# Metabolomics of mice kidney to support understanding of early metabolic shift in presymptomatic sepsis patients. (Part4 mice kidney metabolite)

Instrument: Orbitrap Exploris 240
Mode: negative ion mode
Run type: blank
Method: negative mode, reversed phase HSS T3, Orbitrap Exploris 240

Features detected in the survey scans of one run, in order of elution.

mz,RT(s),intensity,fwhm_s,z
122.894,6,5.7e4,13,-
197.808,7,1.3e5,10,-
159.897,7,6.5e4,11,-
179.842,7,3.8e4,10,-
195.811,8,9.3e4,10,-
148.879,9,8.3e4,13,-
199.805,9,5.4e4,10,-
123.878,10,9.4e4,12,-
165.844,10,7.7e4,11,-
157.863,10,5.2e4,11,-
342.832,10,3.3e4,16,-
143.884,11,8.9e4,11,-
252.916,11,7.6e4,16,-
230.843,11,5.9e4,9,-
93.909,11,4.2e4,11,-
240.872,11,3.8e4,10,-
177.845,11,3.2e4,11,-
91.912,12,1.3e5,13,-
213.873,12,1.0e5,13,-
169.925,12,9.9e4,14,-
238.875,12,8.8e4,11,-
242.887,12,5.0e4,13,-
202.929,12,3.4e4,6,-
265.890,12,3.2e4,14,-
103.920,12,5.9e4,60,-
301.885,12,3.4e4,12,-
543.803,12,2.7e4,14,-
673.706,12,2.5e4,13,-
654.719,13,6.4e4,9,-
172.938,13,4.5e4,28,-
87.925,13,4.2e4,58,-
162.934,13,2.6e4,54,-
117.936,14,5.1e4,60,-
209.927,14,4.1e4,13,-
660.709,14,3.4e4,11,-
185.947,14,2.7e4,29,-
463.794,15,1.2e5,49,-
199.936,15,6.8e4,40,-
539.788,15,3.7e4,10,-
191.936,15,2.6e4,15,-
142.897,15,2.6e4,19,-
100.905,15,1.2e5,8,-
349.868,15,1.1e5,11,-
554.719,15,9.0e4,8,1
362.875,15,8.8e4,19,1
121.913,15,8.1e4,11,-
482.790,15,7.9e4,10,-
188.933,15,7.8e4,13,-
334.864,15,7.7e4,10,-
232.931,15,7.3e4,25,-
100.953,15,6.6e4,10,-
335.862,15,6.4e4,13,-
298.835,15,6.1e4,9,-
262.858,15,6.0e4,9,-
184.957,15,5.7e4,20,-
330.887,15,5.7e4,14,-
159.887,15,5.3e4,16,-
252.830,15,5.2e4,8,-
92.920,15,5.1e4,10,-
207.919,15,5.1e4,13,-
316.870,15,5.1e4,9,-
203.906,15,4.7e4,9,-
408.788,15,4.6e4,11,-
342.871,15,4.5e4,22,-
280.869,15,4.3e4,11,-
339.838,15,3.9e4,16,-
302.874,15,3.7e4,7,-
566.721,15,3.6e4,8,-
418.796,15,3.5e4,26,-
194.924,15,3.3e4,6,-
340.854,15,3.3e4,15,-
609.722,15,3.2e4,9,1
305.860,15,3.1e4,19,-
126.952,15,2.8e4,23,-
264.874,15,2.7e4,8,-
318.867,15,2.5e4,12,-
611.717,16,9.5e4,8,1
453.786,16,9.1e4,48,-
200.933,16,8.1e4,38,-
148.919,16,7.3e4,55,-
188.942,16,5.3e4,29,-
263.866,16,5.1e4,35,-
321.872,16,4.5e4,9,-
599.718,16,3.7e4,18,-
123.911,16,3.5e4,11,-
292.869,16,3.4e4,7,-
447.814,16,3.1e4,15,-
308.826,16,2.8e4,6,-
564.726,16,2.6e4,11,-
101.952,16,2.6e4,18,-
340.836,16,2.6e4,19,-
421.796,16,2.6e4,13,-
601.688,16,2.4e4,15,-
451.791,16,2.4e4,20,-
274.859,17,9.7e4,50,-
498.785,17,7.8e4,48,-
420.790,17,4.1e4,16,-
509.797,17,3.7e4,9,-
646.686,17,3.7e4,35,-
169.945,17,3.5e4,19,-
171.941,17,2.9e4,21,-
235.910,17,2.8e4,20,-
197.940,17,1.1e5,35,-
182.897,17,1.0e5,20,-
189.932,17,5.9e4,16,-
100.904,17,5.9e4,12,-
104.929,17,4.4e4,42,-
455.786,17,4.0e4,11,-
161.885,17,3.6e4,15,-
462.797,17,3.5e4,31,-
464.795,17,3.2e4,46,-
460.799,17,2.9e4,25,-
300.833,17,2.9e4,4,-
148.939,17,2.8e4,32,-
416.797,18,8.6e4,17,-
328.828,18,7.5e4,13,-
178.880,18,6.9e4,21,-
484.789,18,5.2e4,11,-
260.838,18,3.5e4,13,-
492.794,18,3.3e4,21,-
459.799,18,3.2e4,28,-
406.768,18,2.7e4,12,-
196.941,19,1.1e5,42,-
128.878,19,8.9e4,17,-
138.907,19,6.4e4,16,-
270.866,19,5.4e4,16,-
142.947,19,5.2e4,32,-
562.727,19,4.7e4,12,1
153.900,19,4.6e4,16,-
197.890,19,4.4e4,17,-
316.801,19,4.0e4,14,-
297.827,19,3.5e4,24,-
476.818,19,2.9e4,14,-
188.908,19,2.9e4,34,-
318.798,19,2.6e4,10,-
558.716,19,2.4e4,11,-
232.764,20,1.2e5,16,-
126.881,20,1.2e5,16,-
159.869,20,1.2e5,21,-
234.761,20,9.9e4,15,-
230.766,20,8.4e4,14,-
210.885,20,7.0e4,19,-
138.860,20,6.6e4,16,-
212.882,20,5.3e4,23,-
163.929,20,4.4e4,11,-
193.877,20,4.0e4,8,-
215.926,20,3.9e4,31,-
343.870,20,3.3e4,13,-
168.946,20,3.3e4,30,-
486.786,20,3.0e4,14,-
180.879,20,2.7e4,20,-
334.838,20,1.2e5,20,-
236.759,20,4.9e4,16,-
187.861,20,4.8e4,14,-
255.770,20,3.6e4,14,-
208.934,20,3.0e4,14,-
387.794,22,3.3e4,29,-
424.804,22,2.6e4,27,-
336.835,24,5.0e4,16,-
145.941,27,5.6e4,32,-
455.759,28,3.7e4,52,-
315.864,32,9.9e4,49,-
208.935,32,2.9e4,12,-
224.921,34,3.1e4,42,-
118.993,37,5.4e4,16,-
469.782,37,3.2e4,50,-
500.784,40,4.9e4,24,-
155.910,40,6.6e4,48,-
146.931,40,4.6e4,27,-
320.864,40,3.3e4,15,-
107.907,44,2.7e4,42,-
141.913,45,5.4e4,41,-
151.897,45,5.1e4,57,-
228.897,45,2.5e4,24,-
255.822,46,5.5e4,35,-
208.934,46,2.8e4,23,-
218.869,46,2.8e4,4,-
158.939,46,2.5e4,12,-
150.876,47,3.9e4,33,-
171.904,49,3.0e4,57,-
162.893,52,4.4e4,55,-
295.882,52,3.7e4,21,-
203.890,52,2.9e4,12,-
159.894,52,2.4e4,50,-
216.871,52,4.0e4,27,-
242.887,53,6.2e4,32,-
309.856,53,4.3e4,50,-
261.851,54,2.8e4,36,-
181.907,55,3.3e4,55,-
148.879,57,1.1e5,39,-
275.919,57,1.0e5,33,-
248.904,57,9.3e4,43,-
144.923,57,8.6e4,30,-
197.808,57,8.2e4,30,-
228.846,57,8.1e4,30,-
303.913,57,7.9e4,32,-
122.894,57,5.6e4,44,-
240.872,57,5.5e4,36,-
285.853,57,3.9e4,24,-
293.885,58,1.1e5,20,-
